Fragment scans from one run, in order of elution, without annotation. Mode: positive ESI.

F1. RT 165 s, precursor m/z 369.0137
170.0142 32, 192.9109 43, 214.9251 33, 247.9288 39, 248.9451 43, 264.9934 34
269.9112 35, 279.9824 32, 289.9464 31, 294.9357 33, 295.2023 61, 306.0333 40
309.9521 34, 319.9897 45, 324.2212 39, 326.1854 48, 328.9998 37, 329.9957 35
338.9990 100, 339.9990 33, 349.9707 35, 350.0005 47

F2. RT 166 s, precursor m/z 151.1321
94.0657 5, 95.0605 3, 106.0652 6, 107.0675 4, 109.0744 4, 110.0146 6
110.9754 4, 116.0670 5, 119.0729 4, 120.0828 10, 121.0858 4, 121.9810 4
122.0975 4, 128.0126 3, 131.9994 4, 134.0958 22, 135.1039 100, 136.1068 21
137.8594 5, 141.0273 6, 148.1098 4, 149.1191 4

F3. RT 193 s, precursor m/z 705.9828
370.0157 14, 380.8978 9, 455.9812 10, 488.4375 9, 508.8301 10, 517.9969 14
519.0355 9, 535.9562 8, 569.9655 13, 580.0012 8, 585.7767 11, 602.0308 13
603.0009 8, 603.8173 13, 605.8828 11, 619.0378 10, 621.0696 12, 634.9794 8
639.9941 11, 642.0247 10, 644.0105 100, 645.0135 16, 647.0065 12, 659.9693 9
661.6985 8, 665.9595 9, 686.9795 8, 705.9767 35

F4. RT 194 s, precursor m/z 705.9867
206.9421 10, 243.0923 8, 315.1770 8, 360.0235 9, 406.9441 9, 411.1745 6
435.9062 8, 475.9998 9, 518.0021 11, 538.0083 9, 542.0087 11, 560.9831 8
562.0112 6, 582.2224 6, 602.0091 9, 603.0228 7, 603.9932 7, 605.0159 13
616.2976 9, 622.0222 10, 642.5542 8, 644.0065 100, 644.9991 27, 646.1208 12
691.0070 9, 703.9048 6, 704.0104 8, 705.9791 22

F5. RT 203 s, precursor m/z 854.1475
107.9673 9, 317.1197 12, 357.9007 12, 465.8380 8, 503.0956 16, 511.8288 11
518.0610 13, 531.7854 10, 541.9531 11, 553.4432 17, 569.1675 16, 577.8320 9
596.0131 11, 596.1686 12, 616.4310 19, 640.1703 11, 644.0059 100, 645.0025 36
645.1044 11, 645.2611 10, 646.0415 15, 647.0013 12, 705.0563 9, 713.8186 9
767.3630 10, 769.9673 14, 777.3462 11, 804.6373 14

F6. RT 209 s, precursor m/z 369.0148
100.9668 50, 147.1185 45, 147.9428 53, 247.9383 49, 254.9884 62, 287.9776 45
290.9777 52, 299.0962 52, 319.1467 47, 329.0007 53, 329.9525 55, 330.8460 53
338.9962 100, 339.1216 58, 340.0017 47, 341.2432 77, 343.3825 45, 343.9692 45
349.0006 60, 352.9445 44, 353.9659 63, 359.9934 47

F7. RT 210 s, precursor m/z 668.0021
261.0977 9, 338.1987 9, 377.0276 11, 424.9894 11, 425.7981 10, 432.9240 10
459.9635 11, 477.9821 9, 484.8683 11, 498.9485 12, 533.8620 11, 539.9987 22
557.0966 12, 564.8600 8, 599.7750 8, 602.0311 16, 602.3512 13, 603.0356 15
606.3827 11, 622.0313 100, 623.0421 12, 624.0392 9, 636.9519 8, 637.9719 10
655.9621 12, 665.1485 8, 665.6465 12, 666.0624 11

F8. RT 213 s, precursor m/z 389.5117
101.9491 47, 105.9995 45, 171.0641 49, 177.0635 39, 183.9780 50, 185.9484 45
198.9980 58, 205.0884 46, 212.0378 41, 244.8831 46, 247.9321 40, 303.0086 44
309.1469 40, 313.9418 54, 328.9411 39, 338.1292 41, 340.0055 47, 348.1824 44
348.9992 58, 349.9412 41, 350.9955 57, 360.0037 100, 363.0244 39, 370.2648 50
378.9986 72, 387.2867 46

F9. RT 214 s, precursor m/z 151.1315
75.0073 7, 90.9800 6, 94.0639 8, 105.0672 5, 106.0671 5, 107.0841 7
108.0770 7, 108.9041 5, 110.0118 5, 117.9788 7, 119.0730 6, 120.0805 11
121.0835 8, 122.0932 7, 128.0262 5, 132.0053 15, 133.0443 6, 133.1108 7
133.9180 7, 134.0962 65, 135.1042 100, 136.1074 27, 137.0685 4, 149.1192 6
151.1297 19

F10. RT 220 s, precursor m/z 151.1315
106.0650 19, 113.1376 18, 116.9327 9, 120.0787 62, 121.0749 9, 121.9612 13
122.0928 16, 128.0172 14, 132.0109 14, 134.0972 60, 134.9587 16, 135.1035 100
136.1079 27, 136.9390 6, 151.1311 31

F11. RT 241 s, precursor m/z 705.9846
143.0078 10, 168.9751 14, 292.2216 11, 336.9482 15, 384.9092 13, 395.8957 15
409.9087 9, 455.9985 12, 470.9422 15, 479.8899 10, 517.9802 11, 538.7337 12
552.6947 11, 553.9493 9, 558.0225 10, 582.0049 23, 599.7167 16, 602.0115 10
603.0354 16, 604.4193 10, 622.0235 10, 623.0295 11, 644.0038 100, 644.9913 26
645.0356 20, 657.9976 10, 668.0261 11, 676.2039 10

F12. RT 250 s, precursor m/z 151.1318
92.0481 3, 101.0309 3, 104.0049 3, 120.0802 6, 122.0998 4, 123.0715 4
132.0034 8, 134.0956 25, 135.0004 3, 135.0698 3, 135.1040 100, 136.1066 9
137.0919 4, 137.1105 6, 141.9744 3

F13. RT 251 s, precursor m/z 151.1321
103.0553 4, 104.0089 4, 107.0820 4, 117.0670 5, 120.0797 13, 122.0954 4
123.1024 4, 128.9896 4, 132.0045 5, 134.0963 26, 135.1040 100, 136.1086 7
137.1128 4, 148.1172 4, 151.1321 24

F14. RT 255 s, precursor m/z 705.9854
209.9823 12, 229.9571 9, 339.9725 10, 348.9107 8, 353.3073 12, 390.8354 9
482.8634 8, 484.8991 9, 502.9709 11, 510.8256 11, 545.9871 9, 546.9408 11
550.4885 12, 551.0350 11, 584.0346 9, 599.9457 9, 602.0134 14, 613.2288 8
622.0204 12, 634.4583 11, 644.0048 100, 645.0132 29, 645.8228 8, 646.0099 11
655.4272 12, 666.9618 8, 680.9734 12, 705.9771 16

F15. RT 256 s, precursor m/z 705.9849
188.9265 13, 247.9070 7, 357.0731 9, 371.0196 6, 396.9417 9, 397.2352 7
440.0005 7, 474.6941 8, 497.4960 10, 514.5161 9, 538.0087 6, 564.0421 7
574.9178 9, 582.0451 13, 592.9807 7, 597.9537 7, 601.9984 7, 602.0319 11
611.5002 10, 615.7399 8, 622.0127 10, 644.0078 100, 644.1246 8, 645.0040 19
645.9998 7, 691.9966 7, 695.7816 7, 705.9778 8

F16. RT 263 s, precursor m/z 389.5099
131.0000 35, 133.9687 33, 149.0511 35, 159.1192 26, 162.0522 36, 166.0510 34
167.0713 35, 177.0344 39, 182.0799 33, 198.1231 33, 221.9490 33, 270.0096 42
279.0343 26, 279.1174 30, 300.9820 33, 310.9166 32, 318.1982 38, 320.9127 35
333.9484 28, 342.2477 33, 349.0067 63, 355.9533 29, 360.0182 100, 375.3177 29
378.0370 30, 387.1106 27

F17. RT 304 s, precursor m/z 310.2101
121.0663 9, 134.1047 7, 149.1339 6, 159.2072 4, 160.9193 10, 174.7935 6
184.8836 8, 207.0025 9, 217.9234 8, 222.9465 6, 234.1235 5, 239.1279 8
241.9862 5, 250.1769 100, 250.8457 5, 250.9592 10, 251.1817 30, 251.2903 5
260.9243 8, 275.9282 8, 284.9665 11, 308.1437 8, 308.2834 11, 310.2099 16

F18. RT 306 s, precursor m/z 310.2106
151.0454 8, 179.0368 9, 181.0878 7, 192.9112 6, 195.0872 6, 197.9776 9
214.9284 10, 218.9589 10, 226.9373 7, 230.1233 7, 232.9457 9, 248.8985 6
250.1786 100, 251.1795 23, 252.2852 6, 253.0507 6, 267.8851 5, 271.1490 8
277.8623 7, 279.0046 8, 292.0960 9, 304.8965 12

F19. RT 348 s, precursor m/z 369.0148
120.9787 74, 131.0046 82, 161.1340 82, 184.9377 74, 198.9841 78, 247.9294 72
264.8869 71, 311.9448 82, 323.3311 74, 328.9991 74, 339.1879 82, 339.9911 86
344.9298 78, 345.1110 74, 347.9933 99, 349.0005 100, 358.0179 86, 360.0164 77
366.1445 74

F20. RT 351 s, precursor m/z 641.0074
311.9739 26, 316.1391 20, 350.9547 20, 363.9087 23, 376.9042 22, 433.1562 18
460.6982 26, 475.8354 29, 494.0310 22, 497.9047 26, 509.8502 22, 518.0118 35
531.2032 22, 539.1589 17, 547.1505 17, 558.4177 17, 558.8411 25, 562.0071 21
577.9283 23, 582.0021 24, 596.2762 24, 599.9704 19, 602.0261 29, 616.8023 22
622.0139 19, 634.1878 18, 637.9221 18, 641.0007 100

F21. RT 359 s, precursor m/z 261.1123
115.9386 79, 134.9403 84, 155.9917 100, 164.9457 90, 165.0096 71, 175.0278 88
175.1437 95, 178.9995 88, 187.9213 79, 191.0196 88, 201.0134 91, 217.8911 67
234.0130 88, 242.9406 52, 244.1208 57, 256.0544 59, 259.1111 69, 259.1720 91

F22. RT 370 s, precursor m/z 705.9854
135.0028 12, 262.9503 10, 288.1435 9, 292.8686 11, 297.1208 12, 351.9025 11
428.0643 12, 489.0145 9, 495.1510 9, 509.8549 8, 521.8784 10, 529.7504 10
555.4778 8, 582.0341 12, 602.0195 26, 611.1808 8, 611.9289 10, 621.8345 8
633.5317 15, 636.9024 11, 644.0081 100, 645.0162 22, 646.0206 14, 647.8125 10
662.7083 9, 689.0999 8, 704.1065 11, 705.9891 10

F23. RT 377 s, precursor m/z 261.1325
101.0610 12, 101.9512 12, 138.9789 11, 155.0685 12, 164.9406 13, 188.0688 10
196.9150 14, 197.9749 9, 199.0685 13, 208.9687 14, 220.9335 11, 221.0340 9
236.9541 12, 240.9534 13, 245.1014 8, 252.9400 8, 256.9247 14, 259.1080 11
261.1286 100

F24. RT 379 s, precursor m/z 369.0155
125.9430 67, 128.0129 61, 135.1185 58, 150.9857 52, 167.1101 52, 173.1320 50
176.9420 63, 198.9225 50, 209.0147 50, 211.9366 67, 229.9199 100, 292.0008 55
305.8947 68, 320.9844 70, 329.0077 62, 337.2336 70, 339.0006 57, 343.3793 56
353.9627 52

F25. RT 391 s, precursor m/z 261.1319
101.9452 11, 107.0821 9, 128.9807 11, 131.0047 13, 134.9565 19, 135.0005 13
146.9304 11, 173.0718 14, 179.9620 9, 193.9298 15, 210.9468 10, 217.9587 14
218.9529 8, 243.1920 10, 261.1297 100

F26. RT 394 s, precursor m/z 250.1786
128.9196 10, 142.9936 9, 144.9925 4, 168.9339 8, 191.9780 6, 193.9547 9
198.1597 7, 203.2544 4, 206.9281 8, 208.9082 5, 211.1984 4, 211.9279 8
213.7541 4, 214.9138 6, 227.9397 8, 227.9758 7, 232.9335 5, 238.0336 9
245.0858 6, 248.2019 8, 250.1772 100

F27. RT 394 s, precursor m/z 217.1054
96.0899 14, 108.9977 11, 126.0569 16, 128.9581 9, 133.9297 13, 157.9716 10
169.1564 12, 194.0379 5, 199.9933 14, 217.1052 100

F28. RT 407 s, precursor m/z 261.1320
101.9452 10, 113.9564 10, 141.9200 9, 158.9312 10, 162.9632 12, 176.9870 12
178.9958 12, 197.9749 11, 201.0051 6, 202.9510 11, 203.1438 9, 203.8820 8
218.9148 11, 220.0204 14, 238.9434 13, 261.1313 100

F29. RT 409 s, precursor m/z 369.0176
166.9479 60, 167.9368 67, 199.9510 80, 208.0317 63, 210.9208 71, 227.9577 67
243.8876 84, 247.9385 60, 249.9135 67, 271.9327 67, 298.8177 77, 310.9940 85
313.9364 62, 316.3940 63, 319.9872 82, 327.9206 88, 329.9925 83, 334.2650 62
338.9973 89, 344.9150 62, 348.0044 63, 348.9985 65, 349.1637 60, 358.0196 99
360.0056 100

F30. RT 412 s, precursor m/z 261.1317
91.0598 7, 119.9586 8, 146.9690 6, 173.0116 7, 210.1844 5, 212.1278 7
222.9436 7, 224.9330 7, 236.9326 7, 237.0245 9, 238.9895 9, 248.9173 6
258.7877 4, 261.1324 100

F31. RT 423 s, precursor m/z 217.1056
98.1019 10, 118.9624 10, 128.9829 9, 133.9274 9, 133.9781 9, 135.1023 5
136.9289 12, 156.9802 4, 170.0870 6, 174.9910 7, 192.9776 5, 193.9991 7
198.0001 9, 215.1181 7, 217.1057 100

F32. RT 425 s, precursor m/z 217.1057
130.0136 9, 180.8950 8, 195.1317 12, 217.1040 100

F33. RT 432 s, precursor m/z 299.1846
97.0972 7, 97.9935 6, 123.1092 3, 175.9902 7, 190.9536 9, 197.8824 9
202.8942 9, 205.0772 13, 208.9341 8, 214.9167 7, 217.9940 8, 229.0558 9
256.0991 7, 257.2469 13, 258.9350 10, 263.2247 6, 265.2564 9, 267.2600 7
276.9517 8, 283.1654 5, 283.2592 9, 295.9864 3, 299.1818 100

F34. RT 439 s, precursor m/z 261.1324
101.9532 12, 116.0479 9, 122.9922 14, 131.0024 9, 132.9687 9, 134.9427 9
142.9247 11, 146.9594 7, 158.9362 13, 161.0280 9, 181.9431 10, 183.0212 14
198.0029 9, 201.1574 12, 259.1176 7, 259.3131 6, 261.1301 100

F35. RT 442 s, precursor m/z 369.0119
133.0973 35, 147.0101 38, 151.1189 34, 191.9533 38, 198.9169 43, 250.9215 33
254.9253 42, 259.9224 43, 265.9376 32, 270.8477 44, 275.9220 38, 276.9839 44
277.0337 40, 288.9854 44, 300.1060 33, 311.8371 44, 318.9944 32, 321.1199 38
329.9856 36, 332.9422 38, 338.8913 43, 339.0012 49, 348.0196 41, 349.0023 100
350.6680 35, 353.1620 31, 358.0143 44, 367.2362 36

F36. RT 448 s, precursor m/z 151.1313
107.0718 3, 120.0814 14, 121.0875 4, 134.0965 44, 135.1046 100, 136.1085 12
137.1113 4, 151.1305 34

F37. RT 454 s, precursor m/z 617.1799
99.9954 44, 168.0039 33, 204.9745 43, 241.9490 44, 245.9308 37, 248.9769 35
250.9151 33, 254.9188 43, 288.8364 38, 290.2282 37, 291.9395 54, 332.9275 42
351.9585 37, 415.9756 34, 416.8321 37, 416.9621 37, 453.9824 47, 455.9916 35
465.9073 48, 475.9958 100, 477.9885 52, 478.0609 54, 483.2881 36, 525.0338 44
539.9946 36, 559.1471 34, 574.9850 47, 578.0290 37

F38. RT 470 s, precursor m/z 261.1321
134.0956 7, 176.0932 13, 177.9494 9, 179.9647 7, 198.0589 7, 200.9063 5
202.9680 7, 203.1357 7, 203.1807 6, 206.9969 8, 218.9412 7, 219.9672 7
221.1495 7, 222.1725 5, 222.1954 8, 230.9150 10, 236.9510 8, 252.9495 11
256.8736 4, 256.9661 5, 259.1144 7, 261.1291 100

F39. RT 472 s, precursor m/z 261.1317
86.9769 19, 101.9472 13, 134.9358 11, 167.0226 14, 177.9096 12, 179.9621 13
184.9427 5, 195.0011 9, 196.9765 7, 201.0925 6, 203.1477 18, 222.1810 14
223.9224 11, 225.0704 13, 236.9270 13, 237.0767 13, 239.1742 14, 256.9534 10
259.0504 8, 259.1113 9, 261.1287 100

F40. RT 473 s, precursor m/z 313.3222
117.0707 10, 135.0075 6, 139.9308 9, 142.1567 15, 160.9169 12, 172.1693 27
173.1706 11, 196.9179 10, 201.1942 12, 202.9595 9, 208.9716 9, 218.9502 8
227.9279 6, 231.0573 5, 231.9172 13, 247.1247 16, 258.9832 12, 262.9408 7
270.0198 8, 293.9665 9, 297.0627 10, 299.9372 11, 306.1490 11, 311.2646 10
313.3189 100

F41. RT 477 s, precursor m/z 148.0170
100.9910 5, 106.0011 4, 106.0652 7, 107.0717 5, 115.0531 5, 118.0657 4
120.0820 16, 121.0260 4, 121.0904 5, 124.0141 7, 128.0669 4, 128.9830 5
132.0066 3, 134.0971 35, 134.9751 3, 135.0606 5, 135.1039 100, 146.0970 3

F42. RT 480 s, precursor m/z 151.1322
107.0710 4, 120.0815 6, 134.0961 23, 135.1041 100, 136.1064 6, 151.1313 17

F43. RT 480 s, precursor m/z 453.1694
161.1291 8, 203.1411 8, 222.9616 6, 259.1723 7, 260.9085 9, 264.9261 8
321.2164 5, 341.2292 6, 343.9182 9, 351.8953 9, 372.0215 7, 380.9492 11
386.0195 7, 393.3937 11, 398.8281 9, 400.8377 4, 414.9615 9, 415.9837 7
424.8795 8, 432.8503 4, 453.1633 100

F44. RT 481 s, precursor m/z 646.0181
156.8855 3, 277.9189 4, 332.0353 5, 346.9957 5, 376.8390 3, 390.8007 3
391.9740 4, 393.9663 5, 426.8673 4, 437.1955 10, 438.2011 7, 440.8700 3
450.0393 4, 473.0790 4, 481.0729 3, 483.7305 4, 507.4091 3, 530.8141 3
557.1400 3, 586.2838 3, 589.0483 3, 591.1174 4, 597.9207 4, 612.1264 5
621.6962 3, 644.0102 100, 644.2267 4, 646.0129 15

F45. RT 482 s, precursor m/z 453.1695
218.1146 12, 232.9549 10, 283.0283 7, 295.9797 9, 307.2329 12, 325.8197 12
341.2350 19, 345.0743 7, 352.9825 5, 362.0626 7, 377.2486 8, 377.3143 13
381.0657 7, 382.9133 9, 395.8765 12, 410.9294 10, 413.2604 8, 414.9290 11
415.8213 9, 423.9078 11, 431.4767 13, 450.1153 8, 450.2715 7, 453.1654 100

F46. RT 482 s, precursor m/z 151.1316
107.0699 4, 117.0664 3, 120.0826 6, 134.0965 41, 135.1042 100, 136.1067 12
151.1303 22

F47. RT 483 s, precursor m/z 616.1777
123.9409 8, 324.9186 9, 325.7585 8, 354.9370 8, 384.9449 8, 393.3897 10
393.9706 9, 398.2201 7, 412.9651 11, 413.9606 7, 432.3658 8, 437.1911 13
441.8566 8, 498.1423 8, 527.0379 10, 539.9993 11, 550.3399 11, 554.0016 9
555.1539 13, 555.1898 9, 557.1624 73, 558.1689 26, 559.1608 12, 560.1520 8
574.8074 7, 576.6044 9, 614.1750 18, 616.1767 100

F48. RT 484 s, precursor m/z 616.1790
463.4237 2, 498.1533 7, 499.1524 2, 543.1470 3, 555.1666 4, 556.1760 3
557.1611 62, 558.1642 24, 559.1709 10, 601.1516 2, 614.1782 6, 616.1769 100

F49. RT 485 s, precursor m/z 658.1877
546.8019 3, 557.1641 23, 558.1689 16, 559.1770 5, 560.1644 6, 608.6891 3
614.1796 5, 615.1765 5, 616.1740 100, 617.1798 53, 618.1774 8, 619.1857 6
634.1615 3

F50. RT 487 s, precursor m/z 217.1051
106.9937 9, 113.1018 6, 123.0408 9, 133.9251 8, 137.0221 10, 158.9588 9
166.0800 6, 166.9892 9, 169.1021 9, 169.9910 8, 170.0948 10, 173.0509 8
178.9623 14, 179.0023 6, 186.1062 11, 205.1343 4, 214.9138 10, 215.1357 7
217.1056 100

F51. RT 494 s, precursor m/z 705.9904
184.0781 15, 331.0708 21, 340.8797 13, 341.9167 12, 343.1617 17, 368.8610 14
370.8857 17, 385.8432 14, 410.8604 15, 419.2124 18, 488.8692 12, 501.8383 16
521.8055 13, 540.8240 13, 545.7829 13, 549.1823 13, 557.1582 12, 602.0295 23
622.0231 20, 639.1343 16, 644.0048 100, 656.1616 12, 656.4522 17, 657.1765 15
660.1491 13, 663.3181 14, 684.5309 12, 690.1450 12

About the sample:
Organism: Actinomyces sp. XH001
Acquired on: maXis
Preparation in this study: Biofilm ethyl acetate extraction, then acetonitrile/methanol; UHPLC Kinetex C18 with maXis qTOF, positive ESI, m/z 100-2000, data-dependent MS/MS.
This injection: material: biofilm extract
Study: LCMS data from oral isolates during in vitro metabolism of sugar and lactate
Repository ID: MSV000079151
